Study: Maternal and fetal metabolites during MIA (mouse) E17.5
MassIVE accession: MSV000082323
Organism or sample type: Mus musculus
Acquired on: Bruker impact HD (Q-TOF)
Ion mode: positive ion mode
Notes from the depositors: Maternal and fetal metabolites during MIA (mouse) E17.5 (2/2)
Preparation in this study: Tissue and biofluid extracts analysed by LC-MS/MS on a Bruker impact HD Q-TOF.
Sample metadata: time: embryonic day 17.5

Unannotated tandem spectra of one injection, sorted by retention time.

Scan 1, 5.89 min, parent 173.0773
# Abundant [>50%]
173.077
# Less abundant [15-50%]
149.941
# Low abundance [<15%]
122.020	130.060	140.038	150.903	154.968	167.942

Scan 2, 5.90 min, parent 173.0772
# Abundant [>50%]
173.079
# Less abundant [15-50%]
131.927
# Low abundance [<15%]
130.939	132.988	140.035	149.934	149.954	150.015	150.940	169.951

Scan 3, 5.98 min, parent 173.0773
# Abundant [>50%]
173.078
# Less abundant [15-50%]
131.928	149.934
# Low abundance [<15%]
131.998	150.009	154.955	155.973	171.134

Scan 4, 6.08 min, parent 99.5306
# Abundant [>50%]
96.009
# Less abundant [15-50%]
87.010
# Low abundance [<15%]
86.997

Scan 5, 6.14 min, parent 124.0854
# Abundant [>50%]
124.086
# Low abundance [<15%]
84.950	97.030

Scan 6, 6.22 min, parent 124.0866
# Abundant [>50%]
124.085
# Less abundant [15-50%]
100.036
# Low abundance [<15%]
84.955	98.026	115.931

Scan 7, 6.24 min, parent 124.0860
# Abundant [>50%]
124.085
# Low abundance [<15%]
79.054	90.019	99.875	100.031	100.066	122.083

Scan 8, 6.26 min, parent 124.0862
# Abundant [>50%]
124.085
# Low abundance [<15%]
82.942	109.037

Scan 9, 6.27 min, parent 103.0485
# Abundant [>50%]
97.027
# Less abundant [15-50%]
79.018	88.022	91.028
# Low abundance [<15%]
92.895

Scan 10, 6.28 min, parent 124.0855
# Abundant [>50%]
124.086
# Low abundance [<15%]
79.052	82.024	84.958	99.945

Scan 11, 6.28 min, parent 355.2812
# Abundant [>50%]
355.280
# Less abundant [15-50%]
331.298
# Low abundance [<15%]
75.026	80.945	96.898	117.087	237.181	238.971	242.050	242.945	263.238	278.912	298.866	332.307	353.229	353.282

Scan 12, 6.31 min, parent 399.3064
# Abundant [>50%]
399.311
# Less abundant [15-50%]
278.858	317.029
# Low abundance [<15%]
98.976	112.920	164.139	164.995	166.985	173.076	254.935	256.981	272.161	296.095	333.081	333.908	337.102	337.159	339.801	342.898	342.985	343.026	356.910	359.161	372.223	372.949	376.931	379.309

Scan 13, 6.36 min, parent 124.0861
# Abundant [>50%]
124.084
# Low abundance [<15%]
79.053	84.961	96.057	97.026	99.948	109.040

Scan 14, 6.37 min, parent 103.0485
# Abundant [>50%]
88.023	97.026
# Less abundant [15-50%]
79.016	88.006
# Low abundance [<15%]
75.007	91.025	100.034	103.046

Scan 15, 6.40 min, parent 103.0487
# Abundant [>50%]
88.023
# Less abundant [15-50%]
79.018	97.028
# Low abundance [<15%]
75.942	92.002	97.009	98.034	100.031

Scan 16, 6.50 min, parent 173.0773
# Abundant [>50%]
173.079
# Less abundant [15-50%]
149.907	149.940
# Low abundance [<15%]
102.969	114.039	117.951	130.059	130.932	131.929	132.931	133.926

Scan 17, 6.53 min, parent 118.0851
# Abundant [>50%]
118.085
# Low abundance [<15%]
114.509	115.964

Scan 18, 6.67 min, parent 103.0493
# Abundant [>50%]
88.023	97.026
# Low abundance [<15%]
79.017	84.959	87.993	88.101	92.946	96.996	98.027	100.036	103.047

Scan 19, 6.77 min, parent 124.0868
# Abundant [>50%]
124.087
# Low abundance [<15%]
84.960

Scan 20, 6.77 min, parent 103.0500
# Abundant [>50%]
88.022
# Less abundant [15-50%]
97.028
# Low abundance [<15%]
79.014	84.962	91.025	100.033

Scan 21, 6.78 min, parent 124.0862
# Abundant [>50%]
124.087
# Less abundant [15-50%]
124.040
# Low abundance [<15%]
123.043	123.955

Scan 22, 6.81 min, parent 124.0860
# Abundant [>50%]
124.085
# Low abundance [<15%]
82.942	95.013	115.962	116.899

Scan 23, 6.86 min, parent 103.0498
# Abundant [>50%]
88.022	97.028
# Less abundant [15-50%]
79.018
# Low abundance [<15%]
80.015	89.025	91.028	100.029	103.049

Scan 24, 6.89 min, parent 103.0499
# Abundant [>50%]
88.022	97.028
# Less abundant [15-50%]
79.018	100.031
# Low abundance [<15%]
98.020	103.050

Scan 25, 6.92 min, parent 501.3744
# Abundant [>50%]
501.375
# Low abundance [<15%]
107.965	132.989	177.013	198.974	230.077	246.989	258.115	264.909	268.959	309.910	318.882	330.971	331.018	332.224	336.952	354.904	358.322	368.014	387.100	394.920	402.755	403.240	405.822	445.152	483.324	499.387	499.788

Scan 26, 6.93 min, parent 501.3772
# Abundant [>50%]
501.375
# Low abundance [<15%]
80.948	135.001	142.986	148.898	169.011	196.068	206.859	208.107	242.829	274.845	303.118	319.002	324.884	361.139	388.259	392.919	397.750	417.243	435.222	436.022	437.970	443.009	443.705	444.757	447.187	457.028	461.221

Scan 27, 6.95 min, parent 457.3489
# Abundant [>50%]
457.348
# Low abundance [<15%]
160.925	208.920	239.973	242.985	266.939	282.847	312.271	321.956	338.376	343.725	354.820	367.193	378.758	394.871	400.072	411.487	415.231	417.799	435.103	453.767	455.159

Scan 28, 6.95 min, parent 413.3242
# Abundant [>50%]
413.323
# Less abundant [15-50%]
80.947
# Low abundance [<15%]
119.085	140.987	158.026	180.956	184.052	193.125	202.950	235.162	250.934	288.924	292.868	292.949	294.076	296.811	298.839	303.862	306.984	322.218	329.058	329.962	349.044	351.138	354.069	355.786	373.098	411.325

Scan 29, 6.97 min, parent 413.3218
# Abundant [>50%]
413.326
# Low abundance [<15%]
82.944	104.989	172.954	179.016	186.885	252.798	258.937	259.881	276.951	292.838	309.273	312.912	315.073	328.973	344.922	354.069	361.960	367.845	381.276	394.771

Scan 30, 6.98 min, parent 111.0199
# Abundant [>50%]
87.003
# Less abundant [15-50%]
88.002	88.022	90.945	96.006	97.009	99.014	100.932	106.015	107.011	108.015
# Low abundance [<15%]
100.072
